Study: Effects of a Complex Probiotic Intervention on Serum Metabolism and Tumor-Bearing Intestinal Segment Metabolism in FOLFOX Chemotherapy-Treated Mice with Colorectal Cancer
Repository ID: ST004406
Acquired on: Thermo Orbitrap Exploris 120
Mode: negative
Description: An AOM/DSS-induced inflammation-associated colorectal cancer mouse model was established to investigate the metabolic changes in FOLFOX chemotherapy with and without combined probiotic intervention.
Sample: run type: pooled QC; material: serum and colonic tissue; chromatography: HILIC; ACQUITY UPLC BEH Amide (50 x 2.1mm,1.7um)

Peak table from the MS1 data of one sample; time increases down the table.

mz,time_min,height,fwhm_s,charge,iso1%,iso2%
206.951,0.22,1.5e6,3,-,-,-
461.270,0.22,1.2e6,3,-,-,-
381.027,0.22,4.9e5,3,-,-,-
249.957,0.22,4.3e5,3,-,-,-
257.138,0.23,2.0e6,5,-,-,-
250.144,0.23,2.0e6,4,-,-,-
135.970,0.23,1.9e6,6,-,-,-
417.208,0.23,1.8e6,3,-,-,-
353.032,0.23,1.6e6,3,-,-,-
353.213,0.23,1.4e6,3,-,-,-
252.072,0.23,1.2e6,3,-,-,-
307.157,0.23,1.1e6,4,-,-,-
393.063,0.23,9.8e5,5,-,-,-
188.001,0.24,2.1e6,3,-,-,-
323.167,0.24,2.0e6,3,-,-,-
349.204,0.24,1.1e6,5,-,-,-
283.109,0.24,1.1e6,2,-,-,-
245.048,0.24,9.7e5,2,-,-,-
469.282,0.24,9.3e5,3,-,-,-
410.160,0.24,6.5e5,3,-,-,-
82.908,0.25,1.9e6,2,-,-,-
249.006,0.25,1.8e6,9,-,-,-
357.012,0.25,1.4e6,3,-,-,-
179.056,0.25,1.0e6,3,-,-,-
261.006,0.25,9.6e5,3,-,-,-
521.292,0.26,2.0e6,4,-,-,-
236.095,0.26,1.7e6,3,-,-,-
301.021,0.26,1.5e6,3,-,-,-
155.020,0.26,9.5e5,5,-,-,-
153.022,0.26,7.1e5,3,-,-,-
423.072,0.26,7.1e5,3,-,-,-
395.115,0.26,5.4e5,4,-,-,-
276.028,0.27,1.9e6,5,-,-,-
211.133,0.27,1.8e6,5,-,-,-
411.182,0.27,1.7e6,3,-,-,-
523.308,0.27,1.5e6,2,-,-,-
254.012,0.27,1.0e6,2,-,-,-
497.292,0.27,8.8e5,3,-,-,-
279.028,0.27,6.0e5,5,-,-,-
681.509,0.30,1.8e6,8,-,-,-
685.538,0.30,1.4e6,7,-,-,-
259.242,0.31,2.0e6,3,-,-,-
616.536,0.31,1.8e6,3,-,-,-
250.046,0.31,1.8e6,3,-,-,-
319.263,0.31,1.2e6,3,-,-,-
415.214,0.32,1.8e6,3,-,-,-
659.526,0.32,1.7e6,6,-,-,-
637.541,0.32,1.6e6,3,-,-,-
379.224,0.32,1.0e6,3,-,-,-
1085.796,0.33,7.3e5,3,-,-,-
379.249,0.34,1.6e6,11,-,-,-
333.205,0.34,1.5e6,4,-,-,-
154.036,0.34,1.0e6,4,-,-,-
366.225,0.34,7.0e5,5,-,-,-
441.265,0.34,6.3e5,4,-,-,-
283.057,0.34,6.0e5,4,-,-,-
203.045,0.34,5.2e5,7,-,-,-
375.219,0.35,2.1e6,9,-,-,-
412.209,0.35,1.7e6,3,-,-,-
684.527,0.35,8.4e5,5,-,-,-
401.233,0.35,7.1e5,5,-,-,-
343.264,0.35,4.8e5,5,-,-,-
645.425,0.36,1.8e6,3,1,34,-
353.232,0.36,1.6e6,3,-,-,-
70.164,0.36,1.6e6,3,-,-,-
796.517,0.36,1.3e6,5,-,-,-
428.182,0.36,9.3e5,6,-,-,-
623.441,0.36,9.0e5,3,-,-,-
647.439,0.36,7.9e5,3,-,-,-
279.028,0.36,7.6e5,3,-,-,-
269.044,0.36,7.1e5,3,-,-,-
427.178,0.37,1.9e6,3,-,-,-
171.056,0.37,1.8e6,3,-,-,-
606.458,0.37,1.6e6,7,-,-,-
520.245,0.37,1.3e6,3,-,-,-
181.994,0.37,1.2e6,3,-,-,-
474.261,0.37,1.2e6,3,-,-,-
429.194,0.37,1.2e6,5,-,-,-
164.986,0.37,1.1e6,3,-,-,-
297.152,0.37,1.0e6,3,-,-,-
121.971,0.37,9.3e5,4,-,-,-
253.234,0.37,9.1e5,5,-,-,-
349.203,0.37,8.3e5,7,-,-,-
375.289,0.37,7.6e5,3,-,-,-
117.928,0.37,5.9e5,5,-,-,-
845.528,0.37,4.9e5,3,-,-,-
116.035,0.38,1.9e6,4,-,-,-
88.004,0.38,1.8e6,5,-,-,-
442.243,0.38,1.5e6,2,-,-,-
249.185,0.38,1.4e6,3,-,-,-
206.045,0.38,1.4e6,3,-,-,-
486.272,0.38,9.3e5,4,-,-,-
100.004,0.38,9.0e5,9,-,-,-
86.024,0.38,8.6e5,3,-,-,-
239.200,0.38,6.4e5,5,-,-,-
156.004,0.38,6.0e5,7,-,-,-
225.007,0.40,2.0e6,3,-,-,-
399.273,0.40,2.0e6,3,-,-,-
421.258,0.40,1.9e6,6,-,-,-
254.053,0.40,1.8e6,3,-,-,-
373.258,0.40,1.8e6,3,-,-,-
308.118,0.40,1.6e6,3,-,-,-
316.134,0.40,1.6e6,4,-,-,-
312.001,0.40,1.6e6,3,-,-,-
397.258,0.40,1.5e6,4,-,-,-
148.040,0.40,1.1e6,12,-,-,-
323.123,0.40,9.3e5,3,-,-,-
197.154,0.40,7.3e5,3,-,-,-
198.040,0.40,4.5e5,4,-,-,-
484.253,0.41,1.4e6,3,-,-,-
248.079,0.41,1.2e6,3,-,-,-
309.169,0.41,1.0e6,2,-,-,-
277.180,0.41,7.6e5,3,-,-,-
325.273,0.41,5.8e5,5,-,-,-
353.209,0.41,4.2e5,5,-,-,-
123.975,0.41,3.9e5,13,-,-,-
221.154,0.42,2.1e6,2,-,-,-
525.268,0.42,2.0e6,3,-,-,-
533.274,0.42,2.0e6,4,-,-,-
356.170,0.42,1.9e6,2,-,-,-
124.971,0.42,1.9e6,32,-,-,-
329.017,0.42,1.8e6,4,-,-,-
337.236,0.42,1.7e6,7,-,-,-
461.273,0.42,1.2e6,2,-,-,-
479.263,0.42,9.1e5,3,-,-,-
457.279,0.42,9.1e5,5,-,-,-
531.297,0.42,7.8e5,4,-,-,-
316.116,0.42,5.8e5,7,-,-,-
227.164,0.42,4.4e5,3,-,-,-
204.029,0.42,4.4e5,3,-,-,-
377.209,0.42,3.5e5,7,-,-,-
361.236,0.43,1.9e6,5,-,-,-
208.985,0.43,1.7e6,5,-,-,-
429.248,0.43,1.7e6,3,-,-,-
115.003,0.43,1.7e6,9,-,-,-
364.051,0.43,1.5e6,3,-,-,-
193.107,0.43,1.4e6,2,-,-,-
85.029,0.43,1.2e6,4,-,-,-
106.041,0.43,1.0e6,13,-,-,-
262.050,0.43,9.2e5,3,-,-,-
449.266,0.43,8.5e5,3,-,-,-
187.133,0.43,7.1e5,3,-,-,-
83.013,0.43,6.4e5,3,-,-,-
445.188,0.43,5.5e5,5,-,-,-
257.211,0.43,5.2e5,5,-,-,-
505.279,0.43,4.8e5,4,-,-,-
361.198,0.43,4.4e5,3,-,-,-
311.221,0.44,1.7e6,5,1,14,-
423.250,0.44,1.1e6,3,-,-,-
221.081,0.44,8.5e5,3,-,-,-
443.173,0.44,6.5e5,3,-,-,-
269.943,0.44,5.4e5,3,-,-,-
422.217,0.44,4.5e5,4,-,-,-
185.012,0.44,3.7e5,3,-,-,-
254.932,0.44,3.4e5,3,-,-,-
376.220,0.44,3.2e5,5,-,-,-
723.514,0.44,2.9e5,3,-,-,-
267.195,0.45,1.7e6,5,-,-,-
121.040,0.45,1.7e6,3,-,-,-
155.001,0.45,1.6e6,14,-,-,-
641.328,0.45,1.5e6,4,-,-,-
302.598,0.45,1.5e6,3,2,25,-
153.019,0.45,1.4e6,3,-,-,-
243.196,0.45,1.1e6,5,-,-,-
437.304,0.45,1.0e6,2,-,-,-
199.133,0.45,8.8e5,6,-,-,-
313.098,0.45,7.2e5,3,-,-,-
211.133,0.45,6.1e5,5,-,-,-
529.281,0.45,5.4e5,7,-,-,-
269.961,0.45,4.8e5,3,-,-,-
155.107,0.45,4.7e5,3,-,-,-
821.567,0.45,4.5e5,4,-,-,-
115.040,0.46,1.8e6,6,-,-,-
357.154,0.46,1.7e6,3,-,-,-
265.180,0.46,7.3e5,4,-,-,-
173.118,0.46,7.1e5,3,-,-,-
401.208,0.46,4.7e5,7,-,-,-
360.253,0.46,3.9e5,3,-,-,-
172.957,0.46,3.2e5,5,-,-,-
154.947,0.46,2.5e5,5,-,-,-
103.003,0.46,2.5e5,3,-,-,-
119.016,0.46,2.0e5,7,-,-,-
215.164,0.47,1.5e6,3,-,-,-
313.237,0.47,1.4e6,8,1,25,-
129.091,0.47,8.3e5,4,-,-,-
134.894,0.47,4.3e5,8,-,-,-
381.240,0.47,3.8e5,5,-,-,-
201.112,0.47,2.1e5,9,-,-,-
265.147,0.47,1.9e5,7,-,-,-
326.186,0.47,1.9e5,6,-,-,-
625.297,0.48,1.7e6,3,1,34,14
395.045,0.48,8.6e5,3,-,-,-
270.927,0.48,4.9e5,3,-,-,-
112.051,0.48,3.2e5,38,-,-,-
244.137,0.48,2.6e5,5,-,-,-
273.980,0.48,2.5e5,3,-,-,-
142.020,0.48,2.1e5,5,-,-,-
606.980,0.49,1.7e6,3,1,22,-
416.969,0.49,1.6e6,4,-,-,-
344.985,0.49,1.6e6,3,-,-,-
